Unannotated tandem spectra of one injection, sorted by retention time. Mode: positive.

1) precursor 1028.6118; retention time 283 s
abundant (over 33%): 621.3093,638.3353
less abundant (8 to 33%): 1028.6046,565.2446
low abundance (up to 8%): 509.1825,391.2839,335.1769

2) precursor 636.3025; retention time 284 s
abundant (over 33%): 621.3068,619.2874,636.2943
less abundant (8 to 33%): 621.2687,565.1985,509.1919,619.3228,509.1723
low abundance (up to 8%): 565.2354,309.2747,281.0880,451.0949,297.1223,621.2809,580.2256,565.2538,337.1486

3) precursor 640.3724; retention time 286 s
abundant (over 33%): 623.3143
less abundant (8 to 33%): 511.1899,567.2523,510.1869
low abundance (up to 8%): 566.2495,455.1279,622.3123,336.1805,337.1829,280.1172,454.1235,223.0520,509.1801,279.1145,335.1773,224.0552,272.2099,281.1206

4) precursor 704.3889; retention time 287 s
abundant (over 33%): 644.2949
less abundant (8 to 33%): 643.2905
low abundance (up to 8%): 357.0674,447.1196,355.0690,373.1014,431.0858,371.1018,356.0685,669.1639,372.1068,446.1198,341.0203,281.0526

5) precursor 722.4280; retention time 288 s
abundant (over 33%): 722.4267
less abundant (8 to 33%): 102.1289,621.3089
low abundance (up to 8%): 100.1132,509.1856,623.3125,565.2450,101.1137,60.0840,720.1237

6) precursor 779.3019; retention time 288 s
abundant (over 33%): 719.2751
less abundant (8 to 33%): 309.2784
low abundance (up to 8%): 310.2797,775.0159,133.0876,775.2628,720.2802,177.1118,459.2715,327.1973,737.2893

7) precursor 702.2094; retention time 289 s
abundant (over 33%): 702.2146,644.2943,355.0696,371.1014,429.0867
less abundant (8 to 33%): 445.1205,341.0179,281.0522,667.1791,223.0636,267.0013
low abundance (up to 8%): 297.0817,643.2814,309.2788,642.2874,643.3064,519.1365,207.0330

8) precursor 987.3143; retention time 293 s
abundant (over 33%): 987.3123
less abundant (8 to 33%): 309.2779,981.6373
low abundance (up to 8%): 981.9705,133.0861,975.9677,441.3564,310.2789,177.1121,463.2540,415.2659,551.2973,982.0070,371.2256,652.3982,432.2842,283.1743,957.5544

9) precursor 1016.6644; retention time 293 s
abundant (over 33%): 1016.6617
less abundant (8 to 33%): 309.2782,1010.9841,1011.3281
low abundance (up to 8%): 1005.3116,133.0867,310.2781,1013.4066,740.5449,371.2278,177.1107,463.2467,419.2221,283.1765,327.2023,415.2547,335.2890,476.3092

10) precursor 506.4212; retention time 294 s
abundant (over 33%): 506.4206,88.1139
low abundance (up to 8%): 116.1444,102.1293,446.3696,489.3462,115.0851,268.1903,88.0766,116.1054,348.3333,418.3821,181.0879

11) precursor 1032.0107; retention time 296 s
abundant (over 33%): 1032.0046
less abundant (8 to 33%): 309.2780,1026.3287
low abundance (up to 8%): 310.2821,1026.6691,1026.0038,133.0853,652.4992,327.1986,1028.7390,311.2842,1020.6653,551.3078,1020.6365,503.3005,1027.6060,283.1787,415.2560

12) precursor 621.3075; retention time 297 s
abundant (over 33%): 621.3096
less abundant (8 to 33%): 565.2446,509.1861
low abundance (up to 8%): 453.1210,535.2333,591.2922,223.0531,279.1168,377.0917,335.1759,433.1577,117.0112,271.2079,321.0255,397.0568,479.1701,307.1130,526.2130

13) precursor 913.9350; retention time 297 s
abundant (over 33%): 913.9363
less abundant (8 to 33%): 309.2794,908.2587,310.2791,902.5944
low abundance (up to 8%): 133.0840,600.4276,908.6061,905.3654,327.1868,177.1108,601.4621,600.4450,599.4236,652.5026,650.8992,287.1431,283.1605

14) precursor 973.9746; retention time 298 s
abundant (over 33%): 973.9767
less abundant (8 to 33%): 309.2768,968.2955
low abundance (up to 8%): 968.6348,310.2805,371.2304,652.5098,133.0847,177.1117,415.2531,696.5412,608.4583,459.2781,740.5502,970.7913,353.2984,441.3456,327.1942

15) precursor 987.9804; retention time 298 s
abundant (over 33%): 987.9780
less abundant (8 to 33%): 309.2793,982.2961,310.2805,982.6403
low abundance (up to 8%): 981.9636,976.6292,133.0861,353.2268,984.4516,463.2544,177.1114,354.3061,89.0608,247.2529,221.1425,353.3091,331.1905

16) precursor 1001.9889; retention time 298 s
abundant (over 33%): 1001.9847
less abundant (8 to 33%): 309.2767,996.3161
low abundance (up to 8%): 990.6536,740.5432,133.0866,239.1468,652.4987,177.1144,331.1789,459.2849,310.2826,415.2462,564.4264,996.6622,520.3329,344.2260,997.6774

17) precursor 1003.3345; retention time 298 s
abundant (over 33%): 1003.3325
less abundant (8 to 33%): 309.2805
low abundance (up to 8%): 997.6537,310.2851,997.6263,476.2922,133.0842,520.3168,415.2458,784.5751,388.2611,353.3061,265.1576,344.2284,998.0029,897.5173,459.2807,740.5589

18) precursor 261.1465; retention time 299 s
abundant (over 33%): 98.9766,141.0366,99.9793,158.9872,159.0311,140.9672
less abundant (8 to 33%): 244.1112,101.0070,219.1225,160.0336,159.9925,139.0016,200.0619,189.0617,160.0425,159.0646,141.0081,139.9998

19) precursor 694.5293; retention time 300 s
abundant (over 33%): 579.5309
less abundant (8 to 33%): 694.5281
low abundance (up to 8%): 685.9178,407.2591,677.4337,677.4789,253.2532,133.0845,634.3195,155.0151,309.2793,74.0964,281.2444

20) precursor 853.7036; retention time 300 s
abundant (over 33%): 541.3918,853.7084,836.6782
less abundant (8 to 33%): 576.5096
low abundance (up to 8%): 175.1331,291.2173,233.1701,407.3012,117.0906,836.5369,349.2573,575.4869,576.4618,413.2594,732.4899,309.2865,575.5144,550.7984

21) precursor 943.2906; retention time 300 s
abundant (over 33%): 943.2855,309.2785
less abundant (8 to 33%): 937.6102
low abundance (up to 8%): 931.9249,177.1100,133.0844,353.3181,937.9443,934.5914,932.2628,310.2823,195.1248,415.2382,635.4647,327.1971,926.5186,331.1838,937.9651

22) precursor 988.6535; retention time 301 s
abundant (over 33%): 988.6545
less abundant (8 to 33%): 309.2772
low abundance (up to 8%): 982.9781,310.2835,740.5551,133.0872,982.6450,982.9341,983.2809,327.2030,371.2223,828.5988,459.2908,177.1083,388.2550,344.2355,331.1799,432.2698

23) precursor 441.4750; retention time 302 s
abundant (over 33%): 88.1134,441.4773
low abundance (up to 8%): 315.1534,383.3015,354.3756,88.0757,381.0997,59.0656,423.3646,353.2852,323.2224

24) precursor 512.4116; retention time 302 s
abundant (over 33%): 512.4100
less abundant (8 to 33%): 327.2018,435.3464,407.3508,495.3694,375.3267,391.3571
low abundance (up to 8%): 449.3642,417.3369,133.0855,421.3660,389.3413,125.0592,335.3318,379.3530,177.1108,373.3458,477.3525

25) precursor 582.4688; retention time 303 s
abundant (over 33%): 582.4612,88.1134
less abundant (8 to 33%): 179.1066
low abundance (up to 8%): 538.4602,219.1772,564.4152,565.4129,565.5119,538.4822,529.4916,526.2951,431.3226,413.2655,88.0752,88.0816,547.4944,270.3133,100.1141

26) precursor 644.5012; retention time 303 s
abundant (over 33%): 644.5027,483.3674,609.4728
less abundant (8 to 33%): 439.3776,371.2424,227.1271,459.2786
low abundance (up to 8%): 627.4748,171.1008,133.0864,177.1111,465.3581,239.2345,127.1105,455.3349,125.0970,415.2498,89.0613

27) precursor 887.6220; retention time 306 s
abundant (over 33%): 603.4053,870.6622
low abundance (up to 8%): 88.1128,491.2817,277.2159,133.0861,177.1110,321.2411,309.2769

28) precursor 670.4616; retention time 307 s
abundant (over 33%): 653.4491
less abundant (8 to 33%): 385.2935,519.3641,653.3854,119.0859,501.3562
low abundance (up to 8%): 239.2477,135.0804,295.1091,519.3497,165.0893,572.4048,501.3781,369.2216,131.0837,501.3376,111.0461,88.1108

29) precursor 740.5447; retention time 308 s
abundant (over 33%): 740.5344
less abundant (8 to 33%): 350.3466
low abundance (up to 8%): 88.1104,184.0714,414.2779,640.3270,125.0055

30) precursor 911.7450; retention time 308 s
abundant (over 33%): 911.7472,599.4344,894.7255
low abundance (up to 8%): 175.1314,291.2167,233.1730,117.0915,349.2588,407.2978,465.3499,309.2820

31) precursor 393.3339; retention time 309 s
abundant (over 33%): 149.0225,150.0267,151.0278,393.3303
less abundant (8 to 33%): 281.1641,168.0363,167.0318,169.0379,280.1615
low abundance (up to 8%): 263.1567,71.0872,113.1325,57.0724,279.1536,114.1387,121.0283,100.1162,88.1125

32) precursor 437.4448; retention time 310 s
abundant (over 33%): 392.2878,149.0237,437.4391,88.1122
less abundant (8 to 33%): 150.0256,350.3415,391.2820,167.0364,261.1492
low abundance (up to 8%): 113.1308,391.2943,338.3424,168.0329,280.1546,168.0434,262.1569,420.3091,102.1296

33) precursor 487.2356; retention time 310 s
abundant (over 33%): 417.1572,487.2343
less abundant (8 to 33%): 147.0201,361.0954,305.0313,165.0287
low abundance (up to 8%): 361.1039,88.1107,147.1133,215.0765,210.9920,287.0207,427.3299,229.0029,431.2471,97.0776,91.0511,57.0749

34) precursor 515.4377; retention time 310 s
abundant (over 33%): 515.4343
less abundant (8 to 33%): 497.3167,100.1097,59.0635,125.1086,395.2528
low abundance (up to 8%): 88.1109,143.0165,432.2193

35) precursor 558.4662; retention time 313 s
abundant (over 33%): 88.1123,372.2405,541.4189,517.3568,438.3414,373.2357,190.0170,541.3976

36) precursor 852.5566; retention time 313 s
abundant (over 33%): 852.5496
less abundant (8 to 33%): 575.5033,184.0737
low abundance (up to 8%): 835.5431,834.5852,310.2806,309.2845,391.2839

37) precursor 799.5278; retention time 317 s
abundant (over 33%): 799.5248
less abundant (8 to 33%): 515.3575,391.2810,392.2846,782.6031
low abundance (up to 8%): 149.0217,782.5197,279.1596,167.0341,217.1563,650.4180,782.6445,219.1704,280.1679,403.2426,113.1362,444.2097,409.3037

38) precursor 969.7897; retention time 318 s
abundant (over 33%): 969.7902,657.4769
less abundant (8 to 33%): 952.7650
low abundance (up to 8%): 175.1323,349.2599,233.1729,291.2146,407.3015,117.0929,465.3407,523.3883,483.3388,639.4638,309.2800,822.4881

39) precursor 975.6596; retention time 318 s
abundant (over 33%): 975.6644
low abundance (up to 8%): 309.2791,913.4578,851.4680,944.4350,913.5197,913.8524,415.2471,915.3442,851.5095,723.5792,133.0888,327.1931,915.4745,913.7969,177.1079,310.2813,643.5212

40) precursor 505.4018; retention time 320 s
abundant (over 33%): 505.4046
less abundant (8 to 33%): 59.0635
low abundance (up to 8%): 149.0214,115.0923,280.9659,470.3726,447.2317,335.1727,115.0976,166.0916,111.0537,114.0672

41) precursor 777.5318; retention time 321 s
abundant (over 33%): 777.5326,309.2784
less abundant (8 to 33%): 771.8513
low abundance (up to 8%): 310.2838,772.1877,592.3673,184.0728,441.3599,265.2512,766.1852,185.0737,327.2011,616.1705,125.1071,89.0602,133.0863,771.5234,463.2460

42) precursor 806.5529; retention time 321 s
abundant (over 33%): 806.5534
less abundant (8 to 33%): 184.0715,309.2792
low abundance (up to 8%): 661.4654,801.2015,800.8734,724.5349,415.2658,414.2678,804.0048,660.4444,310.2800,760.5280,388.2540,789.4596,789.5020,133.0877,413.2599

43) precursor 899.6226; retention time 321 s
abundant (over 33%): 899.6269
low abundance (up to 8%): 100.1118,839.4419,837.4434,837.5169,463.2612,219.1733,309.2906,279.0889,265.2488,100.1272,309.2745

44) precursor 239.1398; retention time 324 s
abundant (over 33%): 239.1432
less abundant (8 to 33%): 163.0737,105.0343,77.0437,180.9794,197.0912,84.0812,197.1187
low abundance (up to 8%): 127.0496,59.0508,169.1032,224.1318,117.0883,197.0778,170.0807,89.0615,154.0876,151.0901

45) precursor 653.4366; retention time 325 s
abundant (over 33%): 653.4398
less abundant (8 to 33%): 119.0844
low abundance (up to 8%): 636.5253,356.2812,133.0619,88.1139,261.1039,219.1205

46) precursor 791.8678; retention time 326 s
abundant (over 33%): 309.2773,791.8760
less abundant (8 to 33%): 401.4120,476.3029
low abundance (up to 8%): 729.8143,221.1434,185.0727,283.2649,786.2028,786.4878,413.2596,310.2849

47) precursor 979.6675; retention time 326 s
abundant (over 33%): 979.6705
less abundant (8 to 33%): 309.2794,971.1646
low abundance (up to 8%): 307.2617,919.5089,917.5280,971.1295,948.4452,878.4858,637.4354,975.1566,806.5358,177.1167,615.3914,310.2787,654.4888,653.5214,501.3607

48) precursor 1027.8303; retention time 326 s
abundant (over 33%): 1027.8281,715.5162
less abundant (8 to 33%): 1010.8014
low abundance (up to 8%): 175.1328,233.1733,291.2135,349.2576,465.3345,309.2769,1010.8421,117.0914,1024.8337,173.1160,115.0758,407.2990,407.3131,347.2505

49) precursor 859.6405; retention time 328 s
abundant (over 33%): 413.2644,859.6393
less abundant (8 to 33%): 469.3576
low abundance (up to 8%): 301.1408,411.9456

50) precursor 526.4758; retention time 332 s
abundant (over 33%): 526.4785,491.3681,100.1135
less abundant (8 to 33%): 193.0829,221.0792,239.0896,165.0873,327.1923,175.0766,219.1672
low abundance (up to 8%): 491.4572,211.0970,509.3976,88.1111,83.0845,221.1399,466.2108,151.0726

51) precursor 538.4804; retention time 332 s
abundant (over 33%): 538.4785,88.1132,451.3754
less abundant (8 to 33%): 307.2255,409.3304
low abundance (up to 8%): 373.3095,57.0733,151.0746,165.0892,279.1993,261.1906,233.1523,223.0593,205.1192,71.0841,335.2553,275.1985,59.0727

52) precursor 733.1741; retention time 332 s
abundant (over 33%): 733.1732,309.2801
less abundant (8 to 33%): 727.5005
low abundance (up to 8%): 727.8307,265.2519,133.0878,310.2797,657.3611,185.0745,371.2170,635.4739,311.2834,564.3581,507.2948,441.3588,415.2654,727.5428,177.1146

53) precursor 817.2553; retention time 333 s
abundant (over 33%): 817.2585,219.1748,800.5269,179.1055
less abundant (8 to 33%): 470.2289,730.5298,688.3889,744.4534,632.3349,806.5150,526.2946
low abundance (up to 8%): 480.2823,782.5151,220.1711,233.1892,184.0719,59.0619,536.3498

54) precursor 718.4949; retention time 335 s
abundant (over 33%): 718.5008,309.2801
less abundant (8 to 33%): 184.0731,712.8192,617.1681
low abundance (up to 8%): 700.5616,185.0763,713.1771,310.2834,313.1713,309.1877,133.0849,95.0868,88.1109,308.2886,137.0640,124.9968,459.2746

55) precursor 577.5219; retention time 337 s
abundant (over 33%): 560.3976,413.2695,133.0839,560.3692,559.5276
less abundant (8 to 33%): 560.2205,265.2634,575.6541,59.0634

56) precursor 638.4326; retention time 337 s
abundant (over 33%): 638.4310
less abundant (8 to 33%): 621.3076,88.1136
low abundance (up to 8%): 509.1837,565.2429,453.1270,335.1758,279.1154,271.2036,223.0512,354.1877,636.4169,433.1409

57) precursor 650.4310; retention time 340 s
abundant (over 33%): 650.4377
less abundant (8 to 33%): 563.4077
low abundance (up to 8%): 100.1143,88.1172,563.3803,615.5101,413.2809,260.1408,118.1264

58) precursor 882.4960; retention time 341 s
abundant (over 33%): 882.4897
less abundant (8 to 33%): 781.5535,605.5391,664.3224
low abundance (up to 8%): 446.1615,604.5358,603.5318,184.0743,822.4723,780.5411,780.5647,219.1722,865.5732,317.1379,795.5724,99.0936,865.6049

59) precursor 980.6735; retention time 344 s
abundant (over 33%): 980.6763
less abundant (8 to 33%): 309.2783,972.1609
low abundance (up to 8%): 133.0862,353.3043,807.5000,963.6407,949.4910,963.4975,441.3574

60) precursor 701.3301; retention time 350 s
abundant (over 33%): 184.0725
less abundant (8 to 33%): 684.4899,550.4065,683.5490,124.9979
low abundance (up to 8%): 414.3326,311.2547

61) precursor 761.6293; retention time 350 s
abundant (over 33%): 703.5723
less abundant (8 to 33%): 184.0727

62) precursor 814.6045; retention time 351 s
abundant (over 33%): 756.5496
less abundant (8 to 33%): 814.5976,184.0724
low abundance (up to 8%): 755.4619,631.4669,629.5378

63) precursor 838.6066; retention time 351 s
abundant (over 33%): 780.5518
less abundant (8 to 33%): 838.6017,184.0730

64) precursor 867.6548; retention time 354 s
abundant (over 33%): 780.5487,809.5765
less abundant (8 to 33%): 184.0728
low abundance (up to 8%): 808.5727,768.5527,807.5491,784.5745,804.5482,782.5631,829.5523,309.2805,828.5464,185.0772,807.4897,502.3281

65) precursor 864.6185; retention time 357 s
abundant (over 33%): 806.5673,864.6159
less abundant (8 to 33%): 184.0732
low abundance (up to 8%): 804.5420,681.4215

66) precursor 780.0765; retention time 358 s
abundant (over 33%): 184.0727,596.4701
less abundant (8 to 33%): 720.4595,751.5806,777.4904
low abundance (up to 8%): 721.4535,752.5787,731.6091,719.4606,756.5330,780.0831,754.5880,720.4861,621.4897,739.5646,692.5092,146.9812,574.4644

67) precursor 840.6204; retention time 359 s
abundant (over 33%): 782.5679
less abundant (8 to 33%): 184.0734
low abundance (up to 8%): 781.4759,657.4885

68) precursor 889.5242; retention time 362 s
abundant (over 33%): 889.5264,804.5495
less abundant (8 to 33%): 629.5495,806.5677,745.4698
low abundance (up to 8%): 829.5557,621.4821,831.5649,309.2776,770.4803,828.5608,885.9741,341.3027,872.5615,184.0727,845.5405,646.4962,769.4788

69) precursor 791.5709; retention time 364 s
abundant (over 33%): 791.5699,733.5492
less abundant (8 to 33%): 184.0725,754.5340
low abundance (up to 8%): 369.3513,370.3540,732.5560,650.5262,404.3840,732.5270,769.4792,645.4775,309.2783,405.3947,758.5761,695.4567,759.5768,732.5731

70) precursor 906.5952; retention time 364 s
abundant (over 33%): 629.5504
less abundant (8 to 33%): 807.5699,806.5669,889.5808,862.5322
low abundance (up to 8%): 309.2773,184.0735,807.5446,310.2850,480.3338,341.3051,846.5038,903.1882,650.3015,534.2811,854.5078,845.4827,899.5858

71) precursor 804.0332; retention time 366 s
abundant (over 33%): 783.5717,784.5750,782.5637,184.0727
low abundance (up to 8%): 185.0735,745.4865,804.0233,413.2573,800.7136,703.4628,125.0005,745.5462,186.0805,413.2739,744.4887,309.2831

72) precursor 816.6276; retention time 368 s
abundant (over 33%): 758.5687
less abundant (8 to 33%): 184.0731
low abundance (up to 8%): 808.5704,807.5671,804.5502,806.5682,809.5807

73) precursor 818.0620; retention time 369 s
abundant (over 33%): 806.5681,807.5670,759.5676,818.0524,184.0729
less abundant (8 to 33%): 645.4865,769.4767,770.4841,646.4832
low abundance (up to 8%): 550.3259,309.2778,185.0774,805.5444,814.9211,770.4468,760.5864,758.5851,623.5010

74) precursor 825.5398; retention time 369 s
abundant (over 33%): 825.5442
less abundant (8 to 33%): 550.3256,767.5709
low abundance (up to 8%): 184.0736,478.3247,740.5792,785.4278,806.5771,186.0771,623.4905,806.5546,623.5239,661.4311,309.2757,808.5735,808.6577,807.6799,765.5721

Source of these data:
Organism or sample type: Rattus norvegicus
Sample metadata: method: RP LC-QTOF; material: plasma; treatment: untrained control; time: 126 week of age; sex: Male; strain: low capacity runner (LCR)
Data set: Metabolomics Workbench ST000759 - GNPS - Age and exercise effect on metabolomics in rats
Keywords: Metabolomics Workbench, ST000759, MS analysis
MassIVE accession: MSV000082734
